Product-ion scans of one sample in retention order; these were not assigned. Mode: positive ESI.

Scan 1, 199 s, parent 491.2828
VS (above 70% of base peak)	279.1325
S (30-70%)	265.0864; 280.1363
M (10-30%)	136.0609; 155.1196; 302.1460; 185.1661; 236.1302; 86.1029; 182.0830; 162.0571; 322.1397; 251.0668; 201.0518; 237.1303
W (below 10%)	344.1667; 155.0820; 116.0762; 265.0399; 266.0923; 215.0840; 205.0976; 229.2035; 169.0616; 348.1371; 201.1212; 283.1062; 112.1156; 270.1137; 378.2104; 251.1322; 214.1920; 189.0990; 330.1498; 152.0703; 219.0864

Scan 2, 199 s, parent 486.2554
VS (above 70% of base peak)	253.1412
M (10-30%)	236.1270; 254.1444; 206.1199; 222.1109; 164.0716; 110.0743; 177.0558
W (below 10%)	197.1268; 235.1470; 185.0937; 250.1414; 207.1160; 107.0528; 223.1359; 120.0831; 169.0599; 294.1890; 195.0792; 277.1899; 205.1352; 137.0607; 213.0897; 255.1152; 176.1081; 213.1272; 245.1301; 149.0625; 167.0772; 257.1314; 113.0721; 234.1078; 298.1272; 289.1525; 156.0789; 199.1065

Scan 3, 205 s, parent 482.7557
VS (above 70% of base peak)	187.1451
S (30-70%)	215.1410; 251.1240
M (10-30%)	175.1208; 188.1484; 136.0800; 211.1432; 253.1393; 239.1369; 252.1331; 120.0859; 229.1490; 244.1659; 116.0770; 158.0895; 310.2130; 177.0556; 425.2138; 176.1082; 115.0895; 206.1167; 480.2354; 321.1555
W (below 10%)	230.1435; 257.1496; 249.1202; 481.1672; 262.1026; 220.1094; 220.1358; 481.2356; 480.1988; 236.1341; 216.1445; 199.1801; 185.0938

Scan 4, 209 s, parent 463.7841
VS (above 70% of base peak)	187.1451
S (30-70%)	215.1384; 244.0582
M (10-30%)	283.1406; 212.1034; 188.1474
W (below 10%)	204.1338; 86.1017; 388.2539; 284.1424; 368.2278; 317.2178; 396.2215; 199.1820; 461.2340; 129.1059; 351.1990; 245.0604; 142.1263; 369.2293; 216.1405

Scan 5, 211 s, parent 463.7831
VS (above 70% of base peak)	187.1440; 462.2657
S (30-70%)	215.1399
M (10-30%)	283.1357; 86.1008; 416.2631; 120.0828; 136.0761; 339.1497; 171.1519; 417.2632; 204.1379; 156.0790; 182.0853; 102.0591; 229.0655; 462.2088; 383.1879; 159.0950; 191.1182; 271.1413; 128.1112; 235.1001; 175.1192; 461.2300; 418.2790
W (below 10%)	396.2173; 263.1288; 275.0793; 244.0580; 317.2190; 453.2331; 417.1844; 101.0759; 201.1426; 255.1361

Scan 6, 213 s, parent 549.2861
VS (above 70% of base peak)	223.1428
S (30-70%)	251.1369
M (10-30%)	120.0828; 116.0739; 263.1397; 146.0839
W (below 10%)	224.1449; 259.1660; 112.0808; 215.1358; 257.0957; 300.1260; 110.0611; 213.1224; 121.0823; 211.1434; 252.1455; 155.0859; 260.1608; 241.1535; 147.0519; 398.2004; 156.0780; 240.1403; 236.1003; 129.1071; 244.1617; 136.0641; 254.1022; 230.1190; 200.1379; 251.1037

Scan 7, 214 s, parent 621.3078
VS (above 70% of base peak)	263.1371
S (30-70%)	295.1617; 265.1529; 323.1543; 293.1517; 331.1874; 313.1761; 116.0728; 540.0077
M (10-30%)	558.0193; 341.1689; 621.3074; 477.9884; 251.1396; 281.1446; 359.1808; 253.1521; 215.1366; 470.2271; 279.1359; 264.1386; 475.9989; 440.2154; 455.9842; 441.2248; 218.1024; 120.0829; 337.1343; 261.1563; 297.1349; 239.1377; 138.0575; 413.9794; 296.1651; 187.1485; 197.1269

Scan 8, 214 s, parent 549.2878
VS (above 70% of base peak)	223.1458
S (30-70%)	263.1416; 251.1386; 120.0836
M (10-30%)	116.0735; 215.1418; 206.1153; 213.1231; 259.1651; 227.0978; 202.1008; 100.0848; 435.1946; 224.1501; 229.1177; 313.1318; 146.0823; 221.1136; 143.1258; 277.1305; 220.1311
W (below 10%)	167.0831; 398.2070; 262.1031; 160.0950; 156.0800; 168.1213; 211.1453; 180.0772; 248.0678; 184.0520; 181.0977; 236.1355; 269.1168; 186.0806; 207.1126

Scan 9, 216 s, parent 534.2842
VS (above 70% of base peak)	534.2879
S (30-70%)	176.1102; 431.2596
M (10-30%)	120.0834; 116.0731; 477.2670; 166.0871; 206.1206; 432.2655; 130.0908; 136.0708; 195.0893; 86.1053; 250.0779; 318.1888; 318.1631; 306.1416
W (below 10%)	262.1659; 341.1707; 154.0587; 346.1896; 173.0927; 313.1281; 137.0641; 187.1439; 246.1206; 205.1080; 265.1539; 176.0759; 107.0543; 302.1591; 162.0587; 261.1355; 305.1247; 213.1211; 129.1063

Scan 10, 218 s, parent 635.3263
VS (above 70% of base peak)	263.1381
S (30-70%)	323.1594; 470.2248; 585.2891; 621.3113; 555.2777
M (10-30%)	359.1802; 341.1688; 440.2146; 506.2496; 293.1478; 331.1838; 295.1643; 377.1895; 488.2358; 279.1320; 313.1744; 426.1992; 349.1964
W (below 10%)	362.2078; 541.2648; 236.1130; 524.2571; 265.1536; 116.0740; 297.1418; 120.0846; 477.2697; 603.2964; 396.1875; 567.2794; 215.1395; 523.2501; 261.1245; 281.1455; 428.2169

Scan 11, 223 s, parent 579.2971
VS (above 70% of base peak)	253.1532; 176.0932; 263.1378
S (30-70%)	317.1702; 289.1744; 116.0739
M (10-30%)	293.0795; 464.2370; 311.0909; 236.1299; 120.0830; 264.1408; 254.1553; 281.1479; 269.0803
W (below 10%)	130.0869; 203.1046; 219.1139; 323.1627; 158.0849; 318.1712; 577.2993; 177.0951; 290.1782; 269.1832; 299.1612; 436.2417; 86.1015; 428.2133; 271.1646; 233.1610; 215.1397; 129.1061; 156.0798; 577.2514; 213.1276

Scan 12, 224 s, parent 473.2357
VS (above 70% of base peak)	297.1113; 473.2375; 255.1006
S (30-70%)	315.1215; 114.1061; 187.1443
M (10-30%)	298.1138; 414.1898; 223.0756; 256.1056; 131.1335; 325.1043; 456.2092; 263.1379; 120.0847
W (below 10%)	316.1254; 116.0748; 219.0661; 283.0938; 115.1083; 455.2198; 333.1467; 415.1958; 265.0853; 215.1405; 203.0692; 269.1176; 107.0556; 214.1575; 308.1487; 206.1165; 211.1080; 97.0819; 212.1013; 138.0925; 209.0760

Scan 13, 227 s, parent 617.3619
VS (above 70% of base peak)	244.1273
S (30-70%)	233.1653
M (10-30%)	261.1598; 245.1351; 120.0818; 263.1378; 116.0749; 227.1000
W (below 10%)	147.0770; 357.2095; 313.1838; 325.2122; 177.0567; 253.0961; 218.1070; 213.1245; 241.0898; 215.1402; 248.1483; 187.1438; 221.1419; 305.1854; 265.1519; 205.0823; 234.1715; 353.2057; 472.1315; 164.1143; 597.1964; 206.1189; 373.2262; 226.0823; 246.1354; 434.0563; 109.1036; 312.1569

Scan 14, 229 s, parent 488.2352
VS (above 70% of base peak)	166.0516
S (30-70%)	138.0570
M (10-30%)	120.0840; 217.1332; 122.0630; 108.0478; 295.1635; 126.0572
W (below 10%)	148.0420; 245.1263; 280.1283; 211.1432; 488.2360; 167.0534; 170.1204; 183.1477; 133.0641; 251.1379; 263.1013; 86.1029; 277.1558; 377.1779; 360.1579; 120.0496; 109.0564; 341.1677

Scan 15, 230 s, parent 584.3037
VS (above 70% of base peak)	181.0973
S (30-70%)	259.1039; 294.1819; 232.1406; 187.1475
M (10-30%)	215.1378; 356.1579; 116.0728; 276.1691; 180.1033; 260.1329; 147.0573; 441.2449; 147.1162; 379.1894; 260.0998; 395.2489; 423.2368; 469.2351; 86.1007; 201.1240; 261.1527; 451.2337; 165.0986; 344.1148; 263.1368; 178.1087; 163.0882; 407.2001; 261.0996; 183.1160; 540.2700; 177.1003; 162.0573; 233.1631; 208.1093

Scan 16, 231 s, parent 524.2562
VS (above 70% of base peak)	218.1028
M (10-30%)	120.0837; 231.1746; 200.0910; 173.1309; 331.1826; 86.1042; 116.0763; 313.1708; 110.0744
W (below 10%)	245.1074; 118.0899; 187.1424; 228.0849; 265.1460; 233.0951; 334.1321; 215.1114; 136.0764; 159.0807; 213.1235; 137.0712; 156.0745; 136.0527; 180.0968; 199.0693; 138.0536; 263.1335; 259.1636; 206.1187; 145.1098; 147.1087; 216.0915; 173.0933; 285.1844; 84.0869

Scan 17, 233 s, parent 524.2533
VS (above 70% of base peak)	218.1018
M (10-30%)	331.1837; 245.1079; 200.0935
W (below 10%)	219.1038; 120.0834; 86.1032; 295.1711; 228.0846; 180.1014; 313.1725; 136.0784; 117.0536; 147.1200; 206.1136; 118.0895; 166.0890; 211.1061; 201.0970; 110.0754; 159.0938; 213.1239; 244.0977; 243.1341; 235.1508; 193.0989; 116.0716; 247.1011; 202.1096; 130.0870; 234.1056; 313.1398; 225.1265; 284.0623

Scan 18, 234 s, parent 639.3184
VS (above 70% of base peak)	263.1378
S (30-70%)	236.1142; 244.0809; 323.1600
M (10-30%)	265.1549; 313.1748; 116.0724; 120.0837; 331.1806; 349.1909; 215.1411; 279.1345; 180.1032; 295.1674; 216.0925; 201.1249; 357.1648; 218.1021; 269.1534; 364.2027; 188.0901; 187.1439; 137.0594; 213.1276; 329.1733; 296.1657; 468.1980; 347.1815; 339.1580; 293.1470; 229.1539
W (below 10%)	197.1279; 359.1835; 377.1971; 504.2352; 297.1575

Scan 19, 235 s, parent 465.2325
VS (above 70% of base peak)	465.2342
W (below 10%)	120.0863; 95.0639; 254.0688; 244.0913; 136.0805; 264.1161; 265.1025; 187.1404; 215.1395; 175.1124; 93.0743; 104.0599; 247.0823; 385.1811; 180.1037; 86.1006; 131.0837; 261.1440; 300.1076; 219.0512; 121.1062; 164.1139; 309.1300; 245.1289; 314.1412; 379.1513; 132.0847; 109.0859; 117.0771; 227.1431; 278.1928; 421.1419; 280.1071; 332.1277; 381.1915

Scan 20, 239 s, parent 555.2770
VS (above 70% of base peak)	136.0423
M (10-30%)	265.1543; 511.2525; 555.2762; 249.1210
W (below 10%)	137.0449; 264.1214; 221.1228; 266.1582; 86.1038; 129.1046; 180.1050; 120.0835; 293.1436; 294.1532; 512.2464; 108.0481; 212.1342; 311.1707

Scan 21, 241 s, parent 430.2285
VS (above 70% of base peak)	430.2304; 236.1254
S (30-70%)	333.1771
M (10-30%)	334.1821; 138.0565; 218.1125
W (below 10%)	402.2444; 133.0338; 107.0926; 189.0695; 235.1128; 315.1459; 227.1394; 195.0919; 159.0947; 168.1377; 321.1077; 212.1320; 217.0988; 173.1331; 221.0740; 317.1793; 176.0806; 284.1447; 229.1169; 343.0974; 277.0661; 347.1590; 107.0535; 143.0835; 177.0577; 257.1336; 169.0971; 191.0846; 237.1360; 184.0701

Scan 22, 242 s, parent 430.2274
VS (above 70% of base peak)	430.2301; 333.1754
S (30-70%)	236.1239; 384.1859
M (10-30%)	334.1797; 301.1551; 130.0639; 141.1054; 237.1174; 222.0859; 231.0635; 143.1173; 180.1014; 86.1024; 120.0882; 233.0837; 243.1523; 331.1646; 189.0228; 387.0787
W (below 10%)	91.0577; 160.1002; 248.0986; 386.1992; 153.0558; 263.1447; 375.2713; 176.0707; 254.1273; 110.0772; 165.0736; 231.0883; 147.0467; 147.1266; 268.1600; 235.1166

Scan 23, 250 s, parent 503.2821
VS (above 70% of base peak)	213.1604
M (10-30%)	169.1354; 116.0741; 120.0845; 241.1530; 112.1166; 263.1373; 214.1631
W (below 10%)	100.0796; 127.0875; 197.1297; 126.1297; 170.1388; 242.1567; 86.1008; 146.0981

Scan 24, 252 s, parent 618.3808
VS (above 70% of base peak)	233.1278
S (30-70%)	392.2183; 295.1626; 261.1244
M (10-30%)	540.0087; 218.1007; 116.0726; 120.0847; 244.1278; 86.1027; 215.1414; 180.1023; 477.9890; 393.2185; 227.1761; 339.1715; 211.1439; 199.1805; 234.1271; 147.0781; 136.0766; 558.0179; 311.1747; 263.1403
W (below 10%)	130.0683; 313.1697; 455.9876; 357.1685; 211.1046; 129.1076; 329.1720; 393.9679; 226.1171; 261.1598; 197.1294; 252.1290

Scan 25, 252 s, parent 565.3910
VS (above 70% of base peak)	565.3900
S (30-70%)	563.3578
M (10-30%)	175.1213; 120.0837; 192.1044; 116.0735; 193.1094
W (below 10%)	158.0946; 180.1033; 277.1559; 201.1315; 258.1239; 229.1529; 563.2764; 162.0971; 333.1809; 547.2948; 562.3738; 263.1047; 306.1923; 280.1279; 484.2971; 470.3236; 195.1172; 455.1541; 545.3354; 238.1218; 133.1052; 527.3110; 121.0886; 273.1780; 180.0673; 149.0671; 366.1896; 215.1493; 460.1975

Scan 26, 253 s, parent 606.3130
VS (above 70% of base peak)	206.1182
S (30-70%)	277.1900; 440.2518; 458.2620
M (10-30%)	441.2485; 207.1204; 236.1270; 278.1926; 459.2664
W (below 10%)	293.1855; 120.0831; 442.2656; 263.1367; 606.3152; 107.0533; 180.1072; 359.1596; 295.1625; 222.1114

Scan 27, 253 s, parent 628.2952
VS (above 70% of base peak)	628.2973
W (below 10%)	215.1352; 110.0778; 180.0988; 116.0712; 229.1562; 120.0857; 129.1080; 327.1331; 440.2550; 207.1085; 522.2582; 560.2587; 227.1761; 626.3700; 277.2005; 381.1466; 269.1031; 484.2231; 554.2485; 458.2674; 288.1344; 128.0749; 183.1121; 167.0805; 247.0850; 137.0617; 402.1502; 263.1424; 574.2217; 243.1294; 250.1550; 297.0915; 201.1328; 319.1623; 426.1931

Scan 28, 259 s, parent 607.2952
VS (above 70% of base peak)	204.0870
S (30-70%)	317.1670; 263.1386
M (10-30%)	206.1171; 318.1704; 120.0835; 345.1681; 116.0738; 440.2498; 277.1877
W (below 10%)	205.0888; 441.2367; 208.0943; 275.1296; 183.1502; 281.1627; 373.1448; 229.1519; 213.1501; 265.1632; 423.2527; 293.1879; 337.1703; 315.1954; 485.2488; 207.1165; 283.1130; 187.1406; 188.0641; 285.1105; 236.1236; 605.3115; 177.0559; 420.2405; 460.2098; 130.0601

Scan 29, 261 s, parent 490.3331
VS (above 70% of base peak)	490.3388
S (30-70%)	120.0840; 275.1998
M (10-30%)	116.0743; 168.1038; 184.0991; 185.1626; 293.2095; 202.0832; 263.1370; 130.0650; 283.0860; 234.1652; 147.1190; 121.1040; 233.1623; 144.1076; 147.0805; 254.1124; 180.1057; 117.0783
W (below 10%)	294.2134; 229.1924; 156.0845; 262.1576; 85.0344; 377.2280; 138.0581; 184.0614; 247.2035; 333.1732; 206.0900; 327.1693; 356.1611; 149.0989; 359.2190

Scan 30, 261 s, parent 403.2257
VS (above 70% of base peak)	331.2070
M (10-30%)	403.2276; 332.2130; 401.2829
W (below 10%)	333.2178; 158.0940; 143.0940; 183.1174; 193.1230; 199.1074; 217.1609; 285.1283; 91.0586; 202.0199; 401.2227; 247.0836; 207.0333; 126.0600; 183.1403; 333.1176; 123.0470; 187.1131; 196.0647; 96.0934; 228.1409; 169.0929; 211.0844; 181.1015; 115.0636; 356.2299; 199.0430; 246.1170; 209.1096; 304.0261; 157.0857; 210.0728

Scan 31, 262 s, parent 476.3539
VS (above 70% of base peak)	476.3545
S (30-70%)	247.0846
M (10-30%)	144.1068; 369.1960; 351.1805; 215.1412; 279.2367; 261.2267; 173.1210; 149.1309
W (below 10%)	209.1609; 84.0885; 257.1431; 135.1174; 125.0995; 155.1096; 263.1391; 134.1103; 275.1089; 95.0936; 380.2161; 170.1179; 121.1036; 123.1199; 145.1061; 130.0631; 161.0961; 187.1145; 451.1735; 144.0836; 379.1362; 133.1073; 147.1186; 257.1219; 277.2133; 195.0798

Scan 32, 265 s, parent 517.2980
VS (above 70% of base peak)	227.1743
M (10-30%)	255.1699; 263.1371; 183.1505; 120.0834; 169.1352; 462.2579
W (below 10%)	211.1446; 180.1004; 114.0947; 264.1421; 126.0243; 515.2853; 517.2943; 367.1750; 319.2422; 145.0292; 213.1231; 197.1269; 335.2205; 141.1060; 116.0733; 137.0623; 337.2462; 126.1312; 223.1428; 228.1847; 185.0949; 211.1076; 515.2510; 284.1747; 86.1003; 256.1706; 283.0614; 135.1222; 227.1036

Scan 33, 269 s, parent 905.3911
VS (above 70% of base peak)	905.3942
W (below 10%)	903.3792; 261.1593; 511.2841; 482.2238; 229.1530; 593.3281; 374.2431; 263.1382; 512.2914; 116.0756; 594.3376; 177.0547; 591.3135; 402.2213; 244.1316; 574.2247; 353.0965; 180.1035; 293.1458; 527.2451; 137.0664; 387.0678; 533.2715; 555.2425; 483.2307; 129.1063; 245.1328; 233.1635; 201.1227; 577.2784; 120.0827; 388.0752; 369.0601; 573.2275; 343.1638

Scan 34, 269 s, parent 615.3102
VS (above 70% of base peak)	365.1466; 615.3076
S (30-70%)	490.2289; 202.0840; 613.2994; 491.2303; 366.1542; 325.1521; 446.2429
M (10-30%)	313.1483; 492.2363; 327.1605; 190.0851; 612.3023; 367.1597; 369.0594; 263.1400; 250.1082; 86.1024; 116.0714; 299.1297; 210.0751; 326.1573; 343.1672; 281.1573
W (below 10%)	189.0750; 315.1631; 209.1186; 492.1840; 489.2373; 136.0759; 185.0950; 197.1258; 203.0786; 449.2537; 120.0839

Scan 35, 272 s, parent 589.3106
VS (above 70% of base peak)	343.1635
S (30-70%)	344.1701
W (below 10%)	589.3137; 466.2325; 468.2508; 467.2352; 345.1739; 469.2503; 299.1968

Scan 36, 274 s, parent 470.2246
VS (above 70% of base peak)	345.1432
M (10-30%)	346.1497; 228.0479; 116.0766; 181.1084
W (below 10%)	135.1242; 180.1037; 169.1035; 285.1220; 261.1233; 203.1071; 194.0611; 273.2107; 273.1005; 247.0849; 274.0441; 147.1180; 184.0749; 191.1174; 335.1248; 169.0822; 217.1589; 397.1903; 310.2309; 344.1109; 279.1152; 318.0188; 391.2000; 95.0894; 125.0596; 348.2387; 185.1372; 385.1920; 183.0876; 109.1084; 347.1469

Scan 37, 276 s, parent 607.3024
VS (above 70% of base peak)	180.1025
S (30-70%)	303.1693
M (10-30%)	181.1045; 589.2576; 304.1711
W (below 10%)	314.1742; 605.2848; 317.1536; 184.0783; 492.2133; 605.3679; 206.1086; 571.2640; 285.1171; 199.1073; 544.2260; 145.0658; 257.1640; 201.1633; 171.0998; 538.9965; 241.0937; 201.1446; 202.1058; 440.2535; 443.1511; 444.1934; 589.1960; 311.0993; 275.1553; 353.2151; 415.0675; 464.2205; 116.0734; 236.0898; 591.2528

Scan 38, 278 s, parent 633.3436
VS (above 70% of base peak)	264.1208
S (30-70%)	377.2038
M (10-30%)	265.1247; 378.2093; 406.2038
W (below 10%)	183.1495; 251.1293; 405.2016; 631.3054; 217.0889; 325.1494; 294.0761; 633.3518; 246.1096; 203.0821; 193.1215; 533.2798; 266.1288; 224.1348; 378.1738; 333.1933; 295.0956; 187.1491; 329.1500; 379.2056; 86.1054; 251.1727; 343.6597; 538.2582; 203.1444; 329.2068; 194.1345; 186.1268; 374.1519; 549.1939; 148.0046

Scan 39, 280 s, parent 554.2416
VS (above 70% of base peak)	554.2413
M (10-30%)	536.2280; 148.0064; 551.3853; 337.2537
W (below 10%)	520.2241; 181.1014; 325.1414; 271.1134; 206.1311; 120.0846; 161.1353; 373.1889; 505.2858; 178.0521; 147.0402; 338.1688; 127.0350; 216.1258; 97.0310; 180.1047; 136.0668; 523.2708; 211.1289; 323.1386; 130.0699; 147.1226; 331.1116; 107.0887; 159.0821; 185.1381; 194.1169; 245.1051; 355.2639; 97.1060; 125.0736

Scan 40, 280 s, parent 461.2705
VS (above 70% of base peak)	389.2502
S (30-70%)	461.2686
M (10-30%)	390.2467; 148.0630
W (below 10%)	177.0526; 267.1685; 459.2773; 345.0931; 259.0815; 209.1288; 248.1015; 175.1474; 239.1489; 241.1832; 143.0907; 429.9646; 276.0456; 284.0608; 144.1051; 192.1131; 309.0853; 356.1788; 159.0251; 242.1214; 423.2390; 255.2098; 336.9120; 130.0604; 269.0452; 275.0500; 213.1612; 434.1562; 342.2001; 133.1073; 293.0559; 391.2403

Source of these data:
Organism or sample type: Mus musculus
Acquired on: maXis 4G
Extract: methanol-water (7:3)
Time: time point 3
Material: feces
Treatment: taurocholic acid gavage
Study: Bile acids gavage experiment
MassIVE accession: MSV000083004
